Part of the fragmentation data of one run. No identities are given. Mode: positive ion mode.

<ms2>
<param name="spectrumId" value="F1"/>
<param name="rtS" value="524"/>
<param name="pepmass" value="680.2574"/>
<mz>365.1340 337.1030 366.1395 338.1077 339.1084 367.1398</mz>
<relInt>100 46 21 9 3 3</relInt>
</ms2>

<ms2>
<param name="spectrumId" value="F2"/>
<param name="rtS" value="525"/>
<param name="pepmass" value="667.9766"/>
<mz>175.1328 365.1383 665.4363 233.1741 117.0902 447.2866 291.2130 325.1962 186.1220 666.4342 389.2476 551.3209 247.2036 407.2932 366.1423 115.0778 176.1316 667.9733</mz>
<relInt>100 97 92 82 79 73 60 58 57 51 39 37 36 35 34 33 29 28</relInt>
</ms2>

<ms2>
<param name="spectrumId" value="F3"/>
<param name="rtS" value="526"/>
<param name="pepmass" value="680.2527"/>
<mz>365.1346 337.1049 366.1383 338.1076</mz>
<relInt>100 34 18 8</relInt>
</ms2>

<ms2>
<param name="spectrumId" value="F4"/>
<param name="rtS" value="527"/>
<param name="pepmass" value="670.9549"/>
<mz>670.9559 117.0901 365.1321 233.1722 291.2130 447.2975 505.3381 331.2208 564.3811 215.1432 215.1699 389.2409 175.1314 621.4407 149.0595 448.2985 255.1608 186.1217</mz>
<relInt>100 38 34 33 22 18 17 16 15 15 14 14 13 13 12 12 12 12</relInt>
</ms2>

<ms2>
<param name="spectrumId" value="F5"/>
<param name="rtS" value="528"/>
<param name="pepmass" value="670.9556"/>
<mz>175.1348 670.9510 117.0918 389.2484 563.3810 186.1243 505.3313 233.1736 447.2876 365.1385 291.2170 283.2658 197.1134 163.0733 325.1979 215.1598 157.1188 668.4248</mz>
<relInt>100 93 46 43 40 40 37 37 36 31 30 21 20 20 19 19 17 16</relInt>
</ms2>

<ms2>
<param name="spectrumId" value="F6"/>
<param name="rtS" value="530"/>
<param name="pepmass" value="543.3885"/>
<mz>251.0518 543.3864 223.0590 269.0662 179.0694 541.4017 151.0743 207.0670 241.0678 205.0480 177.0549 187.0610 307.1194 297.1306 325.1191 191.0672 337.1020 197.1134</mz>
<relInt>100 86 68 48 25 21 21 17 17 16 14 12 11 10 10 9 9 9</relInt>
</ms2>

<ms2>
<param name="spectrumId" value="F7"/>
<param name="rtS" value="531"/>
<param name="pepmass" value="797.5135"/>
<mz>797.5132 184.0714 338.1038 367.1084 337.1191 401.2886 365.1302 482.1722 794.5233 191.1144 445.3116 152.1163 245.1417 673.4735 155.0747 421.7563 559.4689 89.0589</mz>
<relInt>100 62 18 17 14 12 10 10 9 8 8 8 8 7 7 7 7 7</relInt>
</ms2>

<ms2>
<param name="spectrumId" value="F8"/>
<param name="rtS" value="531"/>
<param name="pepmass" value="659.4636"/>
<mz>657.4522 659.4590 643.4475</mz>
<relInt>100 12 4</relInt>
</ms2>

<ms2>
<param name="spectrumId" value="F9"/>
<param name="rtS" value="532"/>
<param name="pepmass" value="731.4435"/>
<mz>731.4438 184.0720 337.0993 365.1348 729.4409 339.2860 173.1118 687.4398 337.2785 355.2943 247.1934 728.4724 415.2518 193.1251 185.0701 661.4176 79.0497 113.0993</mz>
<relInt>100 25 9 7 6 6 5 5 4 4 4 4 4 3 3 3 3 3</relInt>
</ms2>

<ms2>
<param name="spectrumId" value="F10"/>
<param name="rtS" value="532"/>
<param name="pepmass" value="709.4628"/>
<mz>365.1355 709.4594 366.1376 337.1065 566.5452 184.0728 357.2567 707.4700 706.3712 413.2655 179.1126 707.4240 295.2238 407.2047 275.2065 551.3192 133.0853 445.3246</mz>
<relInt>100 97 21 16 8 8 8 7 6 4 4 4 4 4 4 4 4 4</relInt>
</ms2>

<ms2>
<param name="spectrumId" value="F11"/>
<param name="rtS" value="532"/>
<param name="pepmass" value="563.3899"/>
<mz>207.1345 207.0976 165.0861 267.1558 208.1364 251.1261 561.3998 309.2744 195.0650 249.1437 164.9183 337.1075 179.0655 164.0836 215.1262 211.0576 336.2369 325.2060</mz>
<relInt>100 38 25 25 24 22 14 13 13 12 11 10 10 9 9 9 9 9</relInt>
</ms2>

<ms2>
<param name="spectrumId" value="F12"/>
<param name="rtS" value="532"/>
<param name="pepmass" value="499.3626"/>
<mz>499.3618 497.3447 231.1311 237.0358 261.1042 153.0757 401.3015 245.1434 497.3883 308.2234 177.0143 198.0854 373.2709 161.1302 164.9191 217.1051 369.2331 249.1413</mz>
<relInt>100 23 10 10 10 9 8 8 8 8 7 7 7 7 7 7 7 6</relInt>
</ms2>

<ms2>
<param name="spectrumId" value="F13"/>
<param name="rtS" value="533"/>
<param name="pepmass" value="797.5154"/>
<mz>797.5156 184.0731 337.1012 149.0576 483.3799 365.1378 231.1236 795.4572 480.3362 481.3649 795.5346 482.3641 481.2796 143.1053 794.5313 453.2881 657.5391 413.2207</mz>
<relInt>100 54 38 14 13 11 10 10 9 8 8 8 8 7 7 7 6 6</relInt>
</ms2>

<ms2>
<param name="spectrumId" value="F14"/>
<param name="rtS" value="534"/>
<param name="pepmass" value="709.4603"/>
<mz>709.4585 365.1362 707.4657 184.0704 706.3892 707.3967 337.1047 366.1361 357.2706 566.5399 437.2205 323.0892 325.2027 706.4428 243.0898 397.2179 323.2619 393.1896</mz>
<relInt>100 45 19 18 18 15 11 9 7 7 6 6 5 5 5 5 4 4</relInt>
</ms2>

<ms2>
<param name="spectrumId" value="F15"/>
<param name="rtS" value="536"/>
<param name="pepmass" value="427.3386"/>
<mz>427.3390 109.1030 176.1121 281.2242 149.1326 175.1458 233.1212 199.1182 159.1160 332.2223 205.2001 205.1592 95.0851 124.1200 153.0860 201.1245 91.0546 101.0622</mz>
<relInt>100 13 8 8 7 7 7 6 6 6 6 6 6 6 6 5 5 5</relInt>
</ms2>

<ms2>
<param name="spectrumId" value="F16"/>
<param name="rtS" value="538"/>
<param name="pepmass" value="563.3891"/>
<mz>309.2776 207.1353 310.2804 207.1015 251.1275 249.1458 165.0870 267.1526 208.1373 563.3954 561.4174 250.1491 235.1255 183.0991 298.1371 311.2840 309.3855 268.1580</mz>
<relInt>100 61 21 14 12 12 11 10 8 7 5 5 4 4 4 4 4 3</relInt>
</ms2>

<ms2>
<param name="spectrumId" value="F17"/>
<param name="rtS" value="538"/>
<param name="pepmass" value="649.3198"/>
<mz>337.1034 338.1047 309.2762 649.3181 647.3495</mz>
<relInt>100 21 12 8 3</relInt>
</ms2>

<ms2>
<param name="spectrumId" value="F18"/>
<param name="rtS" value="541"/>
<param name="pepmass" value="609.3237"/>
<mz>609.3217 327.2244 309.2779 553.2628 310.2798 395.3719 497.2039 554.2579 479.2603 507.2526 508.2820 147.1140 311.2761 607.4424 328.2230 359.2690 177.1126 607.4073</mz>
<relInt>100 45 37 25 14 10 10 7 6 6 6 6 5 5 5 5 4 4</relInt>
</ms2>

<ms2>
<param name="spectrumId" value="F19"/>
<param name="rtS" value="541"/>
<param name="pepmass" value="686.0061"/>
<mz>175.1327 117.0910 369.0808 233.1740 549.4802 291.2101 137.1091 505.3351 461.1773 115.0774 683.4926 215.1603 545.3977 526.4415 143.1086 495.3749 139.1093 684.4531</mz>
<relInt>100 88 70 52 51 42 40 40 39 38 36 35 35 34 31 31 29 29</relInt>
</ms2>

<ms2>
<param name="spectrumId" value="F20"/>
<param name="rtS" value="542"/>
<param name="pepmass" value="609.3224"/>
<mz>327.2259 609.3237 309.2781 479.2621 508.2574 395.3642 507.2559 607.4147 328.2268 107.0873 553.2448 413.3843 310.2758 396.3678 423.2125 607.5184 553.2780 537.2953</mz>
<relInt>100 88 61 39 22 19 16 12 10 10 10 10 10 9 8 8 8 8</relInt>
</ms2>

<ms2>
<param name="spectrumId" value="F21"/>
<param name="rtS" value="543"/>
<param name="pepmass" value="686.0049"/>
<mz>175.1328 117.0930 233.1736 166.1296 157.1216 351.0709 133.0868 683.5515 297.2797 139.1077 683.4758 349.0529 369.0756 337.2728 257.2114 425.3168 425.1347 526.4474</mz>
<relInt>100 73 64 44 38 35 33 28 25 25 25 25 23 20 20 20 19 19</relInt>
</ms2>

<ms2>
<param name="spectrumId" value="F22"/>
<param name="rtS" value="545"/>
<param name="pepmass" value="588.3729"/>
<mz>237.0014 255.0124 209.0067 190.9973 165.0187 238.0081 311.0757 305.2392 163.0079 210.0055 367.1335 411.3615 199.0236 585.4236 164.9208 585.3694 293.2018 586.4273</mz>
<relInt>100 91 47 43 27 18 18 13 10 9 8 8 8 7 7 7 7 7</relInt>
</ms2>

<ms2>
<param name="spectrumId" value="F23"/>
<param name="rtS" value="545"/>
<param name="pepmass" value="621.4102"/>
<mz>337.1061 621.4105 285.0252 221.0045 211.0204 313.2300 338.1035 357.2610 619.4648 619.4162 341.0891 249.0723 193.0080 323.1477 319.1773 196.1037 257.0345 239.0153</mz>
<relInt>100 82 36 19 19 18 17 16 15 13 13 12 11 11 10 10 10 10</relInt>
</ms2>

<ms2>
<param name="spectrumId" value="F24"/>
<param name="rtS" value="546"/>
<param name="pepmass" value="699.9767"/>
<mz>698.4645 699.9711 339.2922 351.0680 367.0639 553.2553 337.0998 349.0541 184.0727 423.1264 369.0752 555.2772 364.2619 233.1739 609.3288 621.4259 371.2257 447.2929</mz>
<relInt>100 97 70 67 64 53 43 43 40 35 35 33 32 31 29 25 24 24</relInt>
</ms2>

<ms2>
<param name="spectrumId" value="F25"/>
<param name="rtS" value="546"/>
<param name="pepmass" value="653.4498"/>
<mz>337.1026 338.1088 651.3320 651.4399 309.2773 233.1702</mz>
<relInt>100 16 14 4 4 4</relInt>
</ms2>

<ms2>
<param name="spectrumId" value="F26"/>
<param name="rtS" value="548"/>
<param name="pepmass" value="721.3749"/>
<mz>721.3721 184.0691 719.4826 719.4030 375.2076 133.0829 365.1312 273.2223 718.5837 665.3252 279.2293 227.1338 447.3047 705.4592 199.1154 99.0822 175.1318 337.0954</mz>
<relInt>100 31 30 16 13 13 12 11 11 10 10 10 10 10 9 8 8 8</relInt>
</ms2>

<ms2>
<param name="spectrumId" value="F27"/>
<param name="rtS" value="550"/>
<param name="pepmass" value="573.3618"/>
<mz>257.0293 183.0272 211.0214 239.0201 167.0327 165.0193 337.1047 571.3516 259.0341 261.1075 571.3972 275.0401 395.3622 164.9222 331.0984 571.2918 313.0885 181.0134</mz>
<relInt>100 22 16 13 10 8 7 7 7 7 6 5 5 5 4 4 4 4</relInt>
</ms2>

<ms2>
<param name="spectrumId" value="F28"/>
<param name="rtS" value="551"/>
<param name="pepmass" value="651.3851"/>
<mz>337.1034 278.9894 207.0068 353.0605 335.0510 250.9942 296.9981 338.1090 232.9838 651.3939 204.9876 409.1262 649.3682 211.0923 649.4212 279.9955 260.9791 550.3113</mz>
<relInt>100 95 25 22 20 19 15 15 13 9 8 7 7 6 6 6 5 5</relInt>
</ms2>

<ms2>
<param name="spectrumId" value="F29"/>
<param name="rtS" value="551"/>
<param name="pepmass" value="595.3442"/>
<mz>595.3432 539.2809 540.2839 465.2004 483.2197 593.3264 521.2719 466.2116 257.0287 258.0280 199.1342 484.2137 239.0237 277.0479 259.0321 537.2642 466.2517 538.2791</mz>
<relInt>100 20 5 4 3 3 3 2 2 1 1 1 1 1 1 1 1 1</relInt>
</ms2>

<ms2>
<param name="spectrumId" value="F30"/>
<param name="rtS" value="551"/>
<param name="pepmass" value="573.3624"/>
<mz>257.0276 211.0231 258.0305 171.0288 165.0202 183.0260 243.0116 239.0186 365.1324 571.4150 227.0937 259.0301 212.0234 169.0134 199.0267 215.0235 167.0361 151.0052</mz>
<relInt>100 20 17 17 14 12 10 10 8 7 5 5 5 5 5 4 3 3</relInt>
</ms2>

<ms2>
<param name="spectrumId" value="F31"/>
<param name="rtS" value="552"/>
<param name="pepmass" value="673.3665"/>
<mz>673.3688 407.2019 408.2120 617.3013 544.2274 499.2361 293.0276 487.1644 671.4482 543.2213 305.1384 599.2958 275.0962 321.0484 201.0556 257.1307 353.1937 409.2000</mz>
<relInt>100 75 10 7 7 6 6 6 6 5 5 5 4 4 3 3 3 3</relInt>
</ms2>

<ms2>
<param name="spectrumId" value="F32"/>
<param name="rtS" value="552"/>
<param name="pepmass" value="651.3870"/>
<mz>337.1045 278.9885 297.0019 207.0037 409.1255 279.9892 353.0588 232.9848 335.0558 649.4624 338.1049 263.0638 250.9914 339.1162 204.9997 581.3223 269.0039 334.1912</mz>
<relInt>100 84 18 16 11 10 9 8 8 7 7 7 7 6 5 5 5 5</relInt>
</ms2>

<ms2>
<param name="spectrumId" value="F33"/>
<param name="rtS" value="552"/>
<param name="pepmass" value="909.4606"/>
<mz>595.3424 596.3444 593.3255 674.3809 597.3521 673.3648 907.6315 337.1066 907.6867 906.6497 213.2176 195.1409 561.3488 95.0489 239.1448 594.3302 319.1768 407.2655</mz>
<relInt>100 32 15 12 11 9 9 8 8 8 7 6 6 5 5 5 5 5</relInt>
</ms2>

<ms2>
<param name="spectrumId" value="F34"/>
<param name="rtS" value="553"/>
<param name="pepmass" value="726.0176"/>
<mz>175.1311 233.1730 117.0899 215.1436 291.2145 157.1198 723.4680 563.3749 724.5090 447.2921 273.1897 389.2514 723.3873 505.3358 621.4112 724.0353 726.0176 176.1343</mz>
<relInt>100 85 79 41 39 35 32 25 25 24 24 23 20 19 19 19 19 18</relInt>
</ms2>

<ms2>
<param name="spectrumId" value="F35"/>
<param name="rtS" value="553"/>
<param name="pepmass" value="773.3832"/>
<mz>184.0719 773.3836 771.4628 771.4172 643.2406 528.2323 527.2363 717.3159 499.2361 227.1066 487.1804 770.5865 121.0988 374.1462 671.3141 137.0836 147.1195 337.0984</mz>
<relInt>100 89 19 16 13 12 12 12 9 9 9 8 8 8 8 8 7 7</relInt>
</ms2>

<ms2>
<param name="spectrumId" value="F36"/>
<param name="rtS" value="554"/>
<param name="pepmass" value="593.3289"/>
<mz>593.3317 257.0278 537.2642 591.3831 258.0374 199.1340 539.2876 211.0110 228.0184 261.1830 225.1479 239.0199 481.2073 142.9413 463.2019 215.0413 135.1180 420.2057</mz>
<relInt>100 35 21 17 13 12 11 10 9 8 7 7 7 7 7 6 6 6</relInt>
</ms2>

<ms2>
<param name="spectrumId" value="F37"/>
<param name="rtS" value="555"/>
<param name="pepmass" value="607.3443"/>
<mz>607.3453 605.3351 551.2750 534.2714 605.4037 549.2602 605.4579 479.2649 123.0855 271.0071 550.2573 226.0378 95.0874 215.1785 477.2318 453.2937 412.3899 187.1063</mz>
<relInt>100 29 18 18 14 10 10 9 9 8 7 7 7 7 6 6 6 6</relInt>
</ms2>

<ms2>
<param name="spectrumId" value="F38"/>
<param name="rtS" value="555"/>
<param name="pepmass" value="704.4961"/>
<mz>184.0729 540.4584 542.4322 339.2869 365.1342 351.0699 156.1025 522.4510 233.0814 541.4678 701.4235 524.4335 566.5413 366.1323 158.0761 370.0847 369.0844 338.1081</mz>
<relInt>100 26 25 25 24 17 14 13 11 11 10 10 10 9 9 8 8 8</relInt>
</ms2>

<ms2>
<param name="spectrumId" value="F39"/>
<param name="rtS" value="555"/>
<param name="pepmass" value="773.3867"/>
<mz>184.0742 773.3836 771.4567 185.0794 718.3158 699.3152 337.1031 769.5198 266.2635 487.1665 123.1139 493.2873 116.9903 315.0904 109.0244 493.2137 771.5359 121.1075</mz>
<relInt>100 99 16 15 14 14 13 12 11 9 9 8 8 8 8 8 8 8</relInt>
</ms2>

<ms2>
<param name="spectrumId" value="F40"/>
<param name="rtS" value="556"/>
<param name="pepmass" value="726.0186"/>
<mz>175.1328 117.0906 233.1729 447.2911 186.1244 505.3334 215.1441 273.1839 115.0763 291.2157 389.2559 723.4826 157.1207 726.0215 563.3862 621.4126 407.2993 724.4874</mz>
<relInt>100 83 74 36 36 34 32 31 30 27 23 23 23 23 22 20 19 19</relInt>
</ms2>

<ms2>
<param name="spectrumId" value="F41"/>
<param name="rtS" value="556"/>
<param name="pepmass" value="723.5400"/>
<mz>175.1332 233.1728 117.0907 721.3738 389.2508 291.2177 186.1245 505.3358 447.2880 157.1231 273.1843 349.2613 115.0737 558.4175 234.1761 361.2752 215.1506 563.3727</mz>
<relInt>100 73 62 42 34 34 33 27 25 24 22 22 21 21 20 16 15 15</relInt>
</ms2>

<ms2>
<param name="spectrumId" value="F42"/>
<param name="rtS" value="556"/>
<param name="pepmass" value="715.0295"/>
<mz>575.4990 175.1333 712.5465 576.5081 291.2139 117.0902 713.4764 556.4699 176.1350 215.1392 389.2547 712.4136 189.1170 713.5244 215.1640 713.4370 495.1861 561.3826</mz>
<relInt>100 38 26 24 24 17 15 15 13 12 12 12 12 12 10 10 10 10</relInt>
</ms2>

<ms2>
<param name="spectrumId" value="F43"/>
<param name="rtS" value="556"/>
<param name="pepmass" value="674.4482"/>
<mz>305.0653 323.0743 407.2027 277.0654 435.1974 379.1356 351.1416 324.0829 333.1296 509.2784 306.0690 365.1362 618.3114 408.2085 280.1257 296.0832 334.1332 149.0513</mz>
<relInt>100 90 47 43 35 31 22 21 19 16 16 14 14 13 12 12 12 11</relInt>
</ms2>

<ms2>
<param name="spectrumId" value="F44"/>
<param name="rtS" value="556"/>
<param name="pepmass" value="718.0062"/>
<mz>575.5036 576.5048 556.4630 184.0767 701.4927 117.0954 557.4551 671.4465 215.1530 389.2477 233.1853 577.5144 447.2990 175.1293 233.1679 337.2696 339.2870 715.5191</mz>
<relInt>100 70 43 39 26 23 17 16 16 15 15 15 14 14 14 14 13 13</relInt>
</ms2>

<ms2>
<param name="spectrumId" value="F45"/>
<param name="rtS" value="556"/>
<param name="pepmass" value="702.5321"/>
<mz>184.0738 540.4639 339.2836 542.4397 541.4796 543.4352 340.2891 522.4497 279.2686 367.0663 699.4741 493.2743 369.0787 229.0295 323.0754 285.0921 295.0099 157.0933</mz>
<relInt>100 43 31 13 12 11 11 11 11 10 9 9 9 9 9 7 7 7</relInt>
</ms2>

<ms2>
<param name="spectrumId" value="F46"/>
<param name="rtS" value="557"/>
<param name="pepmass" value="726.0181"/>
<mz>233.1747 175.1319 117.0905 291.2141 215.1437 389.2490 447.2932 157.1221 621.4138 407.3007 679.4613 159.1387 505.3352 186.1232 724.4722 302.2027 115.0735 244.1640</mz>
<relInt>100 92 77 50 42 40 40 39 32 29 24 23 23 21 21 21 20 20</relInt>
</ms2>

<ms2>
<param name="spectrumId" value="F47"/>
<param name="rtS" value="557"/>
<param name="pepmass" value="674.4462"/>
<mz>305.0648 379.1382 407.2007 323.0776 277.0701 435.2095 333.1348 249.0751 279.1222 324.0818 278.0728 672.4650 380.1381 341.0822 362.1299 281.0271 671.4651 184.0707</mz>
<relInt>100 41 40 38 32 29 23 17 14 14 13 11 11 10 10 10 10 10</relInt>
</ms2>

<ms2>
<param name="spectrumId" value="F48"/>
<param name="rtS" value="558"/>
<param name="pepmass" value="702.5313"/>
<mz>184.0708 339.2863 185.0748 540.4632 367.0700 365.1328 369.0862 158.0832 564.5353 177.1628 562.5390 81.0707 311.2847 563.4941 699.4678 240.7683 492.4373 351.0751</mz>
<relInt>100 55 26 23 18 15 15 15 13 12 12 11 11 11 11 11 11 11</relInt>
</ms2>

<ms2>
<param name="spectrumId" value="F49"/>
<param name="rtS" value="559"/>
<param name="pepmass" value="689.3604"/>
<mz>689.3654 479.2600 497.2725 197.0062 549.4796 687.4777 633.2935 423.1964 480.2674 687.4210 215.0178 233.0277 95.0830 370.2383 634.2986 249.1059 481.2857 237.2254</mz>
<relInt>100 57 42 28 26 25 19 19 17 15 12 12 11 11 11 10 9 8</relInt>
</ms2>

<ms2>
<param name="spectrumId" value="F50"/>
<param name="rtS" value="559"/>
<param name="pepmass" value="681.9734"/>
<mz>679.4033 365.1335 680.4033 401.2112 337.1030 457.2732 289.0912 345.1666 537.4831 133.0861 253.0693 319.2125 203.1296 299.1498 197.0118 215.0205 367.1434 563.3843</mz>
<relInt>100 52 43 32 30 17 17 16 14 14 13 10 10 10 9 9 7 7</relInt>
</ms2>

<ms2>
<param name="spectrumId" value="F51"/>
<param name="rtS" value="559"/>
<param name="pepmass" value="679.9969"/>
<mz>365.1347 366.1365 337.1031 677.3771 537.4871 203.1245 337.2240 678.3795 253.0695 677.4625 200.1216 401.2211 117.1124 225.0554 444.2688 323.1881 481.2885 403.2627</mz>
<relInt>100 30 30 24 18 12 12 11 8 7 7 7 7 7 6 6 6 6</relInt>
</ms2>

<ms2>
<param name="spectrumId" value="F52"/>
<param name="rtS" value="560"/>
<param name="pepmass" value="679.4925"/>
<mz>365.1368 337.1067 677.3932 203.1272 309.2775 537.4738 366.1344 229.1440 338.1170 677.4611 339.1111 677.5151 271.0797 201.1126 538.4955 215.0139 483.3125 261.1663</mz>
<relInt>100 67 23 23 22 21 19 17 16 15 14 14 14 12 12 12 12 10</relInt>
</ms2>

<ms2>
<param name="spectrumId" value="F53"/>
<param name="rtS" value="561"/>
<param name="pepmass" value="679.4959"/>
<mz>365.1345 677.3875 537.4850 366.1362 337.1034 679.5023 199.1320 417.2099 677.4678 337.2108 105.0046 251.1672 291.1923 676.4518 338.1145 401.2045 125.0979 265.1589</mz>
<relInt>100 57 45 39 26 24 14 12 12 11 11 10 10 10 10 10 9 9</relInt>
</ms2>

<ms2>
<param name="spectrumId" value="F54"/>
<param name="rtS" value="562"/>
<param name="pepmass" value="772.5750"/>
<mz>184.0717 292.2266 459.3157 769.5412 768.9892 277.2156 770.5063 185.0737 274.2148 460.3180 557.4785 354.1689 735.5017 592.5001 495.3372 261.1495 385.1089 337.1026</mz>
<relInt>100 22 19 18 12 11 11 11 10 9 8 8 8 8 8 8 8 8</relInt>
</ms2>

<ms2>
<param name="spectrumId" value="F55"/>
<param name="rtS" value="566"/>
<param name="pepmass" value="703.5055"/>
<mz>703.4991 184.0728 321.0590 339.2892 361.1634 649.3100 476.2392 367.0622 322.0674 585.4180 377.1198 339.0714 701.3821 305.0690 323.0777 133.0887 701.3599 311.2945</mz>
<relInt>100 98 89 66 47 29 28 25 25 23 23 22 22 22 22 21 21 20</relInt>
</ms2>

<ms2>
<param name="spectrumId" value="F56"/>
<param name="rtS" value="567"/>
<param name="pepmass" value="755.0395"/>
<mz>175.1314 361.2744 117.0895 233.1759 215.1450 752.5635 184.0721 291.2193 299.7293 389.2440 244.1704 99.0825 621.4155 360.2500 755.0309 407.2981 331.2298 737.5032</mz>
<relInt>100 59 57 52 48 45 44 35 29 29 28 28 27 25 24 23 22 22</relInt>
</ms2>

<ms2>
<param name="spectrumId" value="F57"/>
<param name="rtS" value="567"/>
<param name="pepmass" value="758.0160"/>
<mz>184.0727 758.0197 755.5394 389.2516 233.1745 560.5057 273.1858 175.1308 755.0404 215.1472 755.4401 722.5472 447.2826 621.4172 157.1226 331.2049 505.3607 186.1256</mz>
<relInt>100 32 14 13 9 9 7 7 7 6 6 5 5 4 4 4 4 4</relInt>
</ms2>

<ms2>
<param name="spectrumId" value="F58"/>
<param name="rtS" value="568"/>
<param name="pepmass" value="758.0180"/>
<mz>184.0730 758.0154 505.3305 755.5515 186.1218 175.1333 563.3744 447.2928 389.2464 273.1851 542.5012 621.4150 504.3232 233.1779 244.1631 564.3740 448.2934 722.5464</mz>
<relInt>100 72 17 16 16 11 9 8 8 7 7 7 7 7 7 7 6 6</relInt>
</ms2>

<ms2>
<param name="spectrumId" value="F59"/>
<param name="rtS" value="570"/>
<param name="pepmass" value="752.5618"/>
<mz>233.1741 175.1327 157.1222 117.0918 186.1231 291.2155 407.2964 505.3322 621.4095 679.4556 465.3427 204.1572 752.5514 361.2668 215.1477 115.0740 425.3141 447.2920</mz>
<relInt>100 81 53 53 43 37 35 33 32 30 27 26 26 25 24 22 22 22</relInt>
</ms2>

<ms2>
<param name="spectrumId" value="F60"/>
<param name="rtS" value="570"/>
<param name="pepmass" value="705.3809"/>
<mz>705.3823 184.0735 339.2895 361.1560 476.2375 649.3148 564.5314 703.5355 365.1324 283.0100 308.2933 337.1035 477.2379 593.2520 702.9649 311.2958 650.3311 425.1428</mz>
<relInt>100 31 19 16 14 14 8 6 5 5 5 5 5 5 5 4 4 4</relInt>
</ms2>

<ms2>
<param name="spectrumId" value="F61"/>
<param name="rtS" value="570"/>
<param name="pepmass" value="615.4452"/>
<mz>615.4427 613.4726 313.2726 427.3498 313.2186 319.2267 397.3814 375.2064 265.1562 195.1059 135.1377 311.2864 137.1305 265.0522 163.1574 225.1780 355.2393 215.1490</mz>
<relInt>100 14 10 6 6 6 6 6 5 5 5 5 5 5 5 5 5 5</relInt>
</ms2>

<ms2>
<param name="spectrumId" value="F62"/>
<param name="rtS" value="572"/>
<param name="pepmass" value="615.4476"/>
<mz>615.4431 613.4592 309.2813 293.1009 397.3943 175.1436 425.3376 268.1743 333.1424 161.0931 390.4146 263.0902 181.1113 374.2453 387.2438 505.3120 163.0838 111.0778</mz>
<relInt>100 21 13 12 11 11 11 10 10 10 9 9 9 9 9 9 8 8</relInt>
</ms2>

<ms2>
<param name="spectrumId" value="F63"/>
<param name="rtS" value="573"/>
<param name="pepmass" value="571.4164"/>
<mz>571.4119 569.4467 175.1055 337.1005 293.1311 129.0161 109.1005 569.4066 425.3174 267.2662 209.1058 397.2923 161.0919 554.4258 569.3583 569.2762 311.2990 413.3688</mz>
<relInt>100 11 10 10 7 6 5 5 5 5 5 5 5 4 4 4 4 4</relInt>
</ms2>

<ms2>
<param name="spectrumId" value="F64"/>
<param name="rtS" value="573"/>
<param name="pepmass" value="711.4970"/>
<mz>708.4009 709.3967 707.3912 709.4479 709.4915 175.1306 711.4877 575.5009 200.1183 708.4973 251.1852 173.1177 117.0947 521.3945 233.0806 366.1318 508.3731 470.3298</mz>
<relInt>100 54 27 24 22 20 19 14 13 12 11 10 10 9 8 8 8 8</relInt>
</ms2>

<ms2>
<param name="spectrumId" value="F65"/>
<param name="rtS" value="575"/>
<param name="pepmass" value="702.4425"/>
<mz>295.0070 313.0174 249.0016 369.0822 425.1403 223.0220 296.0096 267.0133 314.0244 184.0706 333.0351 702.4402 177.0211 351.0642 481.2049 277.0005 305.0589 539.2752</mz>
<relInt>100 70 23 22 20 18 18 12 10 9 8 8 6 6 5 5 4 4</relInt>
</ms2>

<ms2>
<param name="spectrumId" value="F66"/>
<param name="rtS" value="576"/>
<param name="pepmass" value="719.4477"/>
<mz>423.2006 311.0061 337.1018 667.3279 323.1444 311.0819 295.1558 264.9972 184.0696 575.4993 283.0143 469.2021 437.2242 292.9938 395.1361 717.4475 367.1403 338.1078</mz>
<relInt>100 87 51 48 45 42 40 39 38 37 35 35 33 33 32 31 30 30</relInt>
</ms2>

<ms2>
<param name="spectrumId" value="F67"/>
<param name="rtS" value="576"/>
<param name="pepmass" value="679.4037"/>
<mz>365.1343 679.4013 677.3854 337.1005 677.4664 537.4858 623.3508 624.3502 141.0948 549.2767 149.0562 393.2010 659.4031 338.1016 167.1094 175.1491 251.1291 241.2184</mz>
<relInt>100 63 56 39 24 22 12 11 11 11 10 10 9 9 9 9 8 8</relInt>
</ms2>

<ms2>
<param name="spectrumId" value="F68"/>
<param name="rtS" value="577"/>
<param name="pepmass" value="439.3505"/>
<mz>439.3551 149.0980 233.1908 159.1174 283.2054 283.2359 165.1255 149.1306 437.3239 255.2257 241.2165 163.1165 234.1516 151.1493 137.1309 95.0869 133.1033 206.2130</mz>
<relInt>100 12 11 10 8 7 7 7 7 7 6 6 6 6 5 5 5 5</relInt>
</ms2>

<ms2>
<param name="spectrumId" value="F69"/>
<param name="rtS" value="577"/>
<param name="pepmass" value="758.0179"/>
<mz>184.0716 756.5086 758.0195 755.5598 447.2850 560.4930 389.2585 621.4178 445.2789 186.1272 291.2155 449.3214 755.4772 679.4592 99.0776 563.3801 249.1725 233.1707</mz>
<relInt>100 41 22 15 12 11 11 10 10 9 8 8 8 8 7 7 7 7</relInt>
</ms2>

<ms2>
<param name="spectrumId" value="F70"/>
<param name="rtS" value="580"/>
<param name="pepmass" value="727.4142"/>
<mz>727.4127 724.3943 725.4064 671.3532 723.3909 146.9803 340.2979 461.2453 337.2716 313.0154 724.4863 413.2675 267.0103 295.0067 672.4111 585.5120 724.9573 587.5298</mz>
<relInt>100 26 22 12 12 8 8 8 7 7 7 6 6 6 6 5 5 5</relInt>
</ms2>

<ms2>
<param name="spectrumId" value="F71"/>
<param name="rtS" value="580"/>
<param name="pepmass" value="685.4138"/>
<mz>297.0238 315.0343 225.0382 295.0062 249.0009 313.0187 267.0149 177.0182 323.0673 209.0819 298.0289 241.0331 371.0938 205.0126 279.0200 379.1434 427.1563 179.0378</mz>
<relInt>100 84 36 34 30 24 22 19 14 12 11 10 9 9 8 8 8 7</relInt>
</ms2>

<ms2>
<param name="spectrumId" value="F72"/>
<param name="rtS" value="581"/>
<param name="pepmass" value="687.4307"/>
<mz>297.0224 315.0330 225.0395 301.0187 316.0410 251.0117 295.0009 298.0246 296.0161 267.0130 249.0127 229.0374 179.0328 223.0266 211.0223 371.0989 276.9966 283.0060</mz>
<relInt>100 57 16 11 10 9 9 8 6 6 5 5 5 5 5 5 5 5</relInt>
</ms2>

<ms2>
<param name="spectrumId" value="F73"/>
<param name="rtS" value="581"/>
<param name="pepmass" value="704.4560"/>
<mz>315.0332 297.0237 295.0076 371.0945 427.1608 313.0172 651.3341 225.0412 316.0382 267.0118 251.0177 298.0271 184.0718 369.0825 249.0032 323.0748 702.4471 269.0279</mz>
<relInt>100 91 29 26 17 17 13 12 12 11 11 10 10 9 9 7 7 7</relInt>
</ms2>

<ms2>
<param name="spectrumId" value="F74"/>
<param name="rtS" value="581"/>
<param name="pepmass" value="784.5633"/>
<mz>184.0737 782.5687 233.1748 117.0904 784.5727 175.1342 679.4610 291.2163 621.4133 157.1223 723.4946 349.2568 337.0991 328.7462 186.1248 782.4807 389.2507 273.1812</mz>
<relInt>100 62 46 28 27 24 21 21 17 16 15 14 12 10 10 10 10 9</relInt>
</ms2>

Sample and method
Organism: Homo sapiens
Acquired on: maXis
Study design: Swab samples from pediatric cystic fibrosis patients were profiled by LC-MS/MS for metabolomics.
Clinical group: pediatric cystic fibrosis
Method: maXis LC-MS/MS
Dataset: Pediatric CF samples
Accession: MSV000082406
